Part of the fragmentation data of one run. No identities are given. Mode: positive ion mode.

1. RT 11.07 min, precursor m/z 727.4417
strong (>30%): 140.074 148.004 226.949 252.874 294.940 336.933 430.915 455.328 467.830 524.822 588.872 594.181 639.299 657.366 658.373 665.446 725.439 725.486

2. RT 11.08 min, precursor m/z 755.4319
strong (>30%): 711.379 712.380
medium (5-30%): 710.381 713.386
weak (<5%): 226.951 655.320 694.349 695.349 696.349 697.355 714.389

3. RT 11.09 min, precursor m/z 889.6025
strong (>30%): 539.241
medium (5-30%): 455.314 538.251 540.244 583.225 615.259 889.608
weak (<5%): 158.962 226.950 362.917 401.934 430.915 541.240 547.222 609.272 614.240 887.387 887.555

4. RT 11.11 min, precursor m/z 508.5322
strong (>30%): 129.988 186.123 243.120 254.285 256.261 271.154 282.311 284.294 310.312 441.293 442.298 492.550 493.554
medium (5-30%): 155.056 257.267 341.360 437.235 471.786

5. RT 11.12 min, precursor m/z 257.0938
strong (>30%): 185.041 230.121

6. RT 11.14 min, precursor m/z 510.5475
strong (>30%): 508.542
medium (5-30%): 181.158 215.090 216.218 226.950 232.133 240.920 257.267 282.317 284.294 301.178 363.798 439.241 441.295 507.323 507.803 508.235 508.318

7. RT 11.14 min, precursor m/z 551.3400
strong (>30%): 90.974 122.095 130.161 215.090 239.271 276.952 280.961 282.956 287.146 310.919 352.820 383.185 481.268 482.260 508.536 509.549 527.999 549.346

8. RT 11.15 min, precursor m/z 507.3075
strong (>30%): 129.988 200.949 214.122 226.942 228.232 254.152 256.265 270.315 282.321 298.304 304.983 306.896 370.142 459.226 492.543 504.322 505.508 505.560

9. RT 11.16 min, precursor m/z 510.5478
strong (>30%): 508.543
medium (5-30%): 158.964 188.110 200.969 256.257 261.138 282.317 283.314 392.912 417.223 419.184 427.217 442.212 453.779 492.548 507.324 507.808 508.332

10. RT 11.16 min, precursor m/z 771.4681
strong (>30%): 226.952 362.923 430.918 498.901
medium (5-30%): 149.098 158.964 252.877 265.963 294.941 324.047 499.035 504.948 507.285 536.083 566.885 567.888 701.131 753.584

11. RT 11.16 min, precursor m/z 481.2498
strong (>30%): 141.051 159.140 210.110 241.004 258.281 266.092 331.179 343.183 364.896 395.366 441.301 442.292 450.530 478.228 478.292 479.251 479.360 479.543

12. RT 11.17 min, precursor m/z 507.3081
strong (>30%): 173.075 184.891 226.953 229.101 243.131 254.287 258.274 300.957 369.886 421.216 437.237 439.150 441.296 477.249 492.553 496.314 505.339 505.570

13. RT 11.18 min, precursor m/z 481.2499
strong (>30%): 175.060 175.954 226.987 228.272 229.275 247.205 256.299 257.307 304.973 305.985 310.345 441.293 442.298 472.687 478.150 479.245 479.349 479.740

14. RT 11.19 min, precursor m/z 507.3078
strong (>30%): 256.266 257.261 258.277 265.119 274.287 283.322 284.305 300.979 326.334 422.251 437.241 438.245 441.301 459.211 492.543 504.313 504.523 505.371

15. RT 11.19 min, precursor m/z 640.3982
strong (>30%): 108.083 156.072 262.101 268.951 283.262 296.921 304.969 310.320 368.873 403.728 438.197 469.327 517.322 519.792 529.319 637.390 637.468 638.682

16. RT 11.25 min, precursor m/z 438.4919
strong (>30%): 127.146 135.006 158.962 196.110 213.099 214.256 232.903 242.284 243.284 254.137 265.957 272.136 339.383 371.177 377.304 399.231 402.187 406.213

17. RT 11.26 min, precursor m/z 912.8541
strong (>30%): 226.953 494.569 495.571
medium (5-30%): 158.964 242.928 265.960 320.876 362.925 430.913 480.544 487.848 496.566 516.803 539.247 605.898 777.612 909.544 910.535

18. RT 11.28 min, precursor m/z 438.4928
strong (>30%): 129.990 186.904 215.254 233.982 242.283 270.317 284.960 322.861 333.157 349.220 364.320 371.176 375.886 395.383 419.785 422.431 436.137 436.395

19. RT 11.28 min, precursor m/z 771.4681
strong (>30%): 158.964 226.952 362.925 430.916 498.903
medium (5-30%): 227.972 272.152 294.944 364.898 402.011 484.250 494.568 501.891 560.998 566.884 634.879 635.924 755.467

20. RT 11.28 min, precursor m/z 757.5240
strong (>30%): 712.382 713.393 714.387 755.796
medium (5-30%): 158.968 193.106 226.947 246.124 252.876 364.894 366.664 388.849 488.837 494.549 626.061 711.390 755.199 755.456

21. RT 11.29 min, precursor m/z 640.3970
strong (>30%): 108.083 136.106 183.100 200.953 213.084 226.956 282.318 288.167 303.168 364.932 413.265 460.897 512.874 556.871 569.312 637.415 637.651 638.491

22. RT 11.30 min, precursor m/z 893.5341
strong (>30%): 539.243 540.246
medium (5-30%): 226.952 541.245 615.257
weak (<5%): 294.936 362.932 430.912 470.340 538.228 542.252 555.242 570.256 583.234 584.242 616.263

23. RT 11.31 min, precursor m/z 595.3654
strong (>30%): 200.102 217.100 226.950 252.879 294.939 311.939 320.865 362.930 388.864 457.856 464.536 495.561 524.819 525.287 549.330 562.355 592.884 593.323

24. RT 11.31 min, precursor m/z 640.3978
strong (>30%): 158.961 189.086 195.102 200.110 203.897 257.106 259.113 301.006 401.933 406.224 437.193 445.959 472.332 507.141 527.246 569.303 638.415 638.742

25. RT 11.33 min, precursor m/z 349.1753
strong (>30%): 64.008 158.972 303.147 313.660 318.166 347.184 347.238

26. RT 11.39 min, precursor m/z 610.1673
strong (>30%): 221.084 281.051 285.006 355.067 404.912
medium (5-30%): 147.063 225.039 239.095 267.994 282.318 326.961 356.074 371.096 399.201 452.521 521.580 574.849 608.656

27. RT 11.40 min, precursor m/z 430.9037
strong (>30%): 226.951 429.315
medium (5-30%): 90.977 133.111 149.019 150.025 158.962 199.091 245.068 259.116 261.157 265.031 269.135 395.246 415.246 428.248 428.295 429.173

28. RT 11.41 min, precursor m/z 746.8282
strong (>30%): 709.378
medium (5-30%): 226.948 252.878 268.310 363.938 430.918 471.262 472.906 476.053 476.922 477.413 494.567 683.437 694.356 710.377 711.376 743.341 744.817

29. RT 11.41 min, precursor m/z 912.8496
strong (>30%): 226.950 494.565 495.571
medium (5-30%): 200.949 268.956 300.898 362.933 402.955 414.774 469.299 511.272 523.126 605.905 636.875 909.526 909.579 910.665 910.934

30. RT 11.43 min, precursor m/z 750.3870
strong (>30%): 709.378 710.380 711.380
medium (5-30%): 226.946 265.959 328.216 451.193 476.901 647.533 683.430 693.366 694.351 695.358 712.380 746.847 747.438 747.850 748.863

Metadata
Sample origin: Cyanobacteria
MS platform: maXis
Preparation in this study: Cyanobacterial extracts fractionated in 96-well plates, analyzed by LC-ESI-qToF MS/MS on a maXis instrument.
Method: LC-ESI-qToF MS/MS, maXis
Dataset: Cyanobacteria
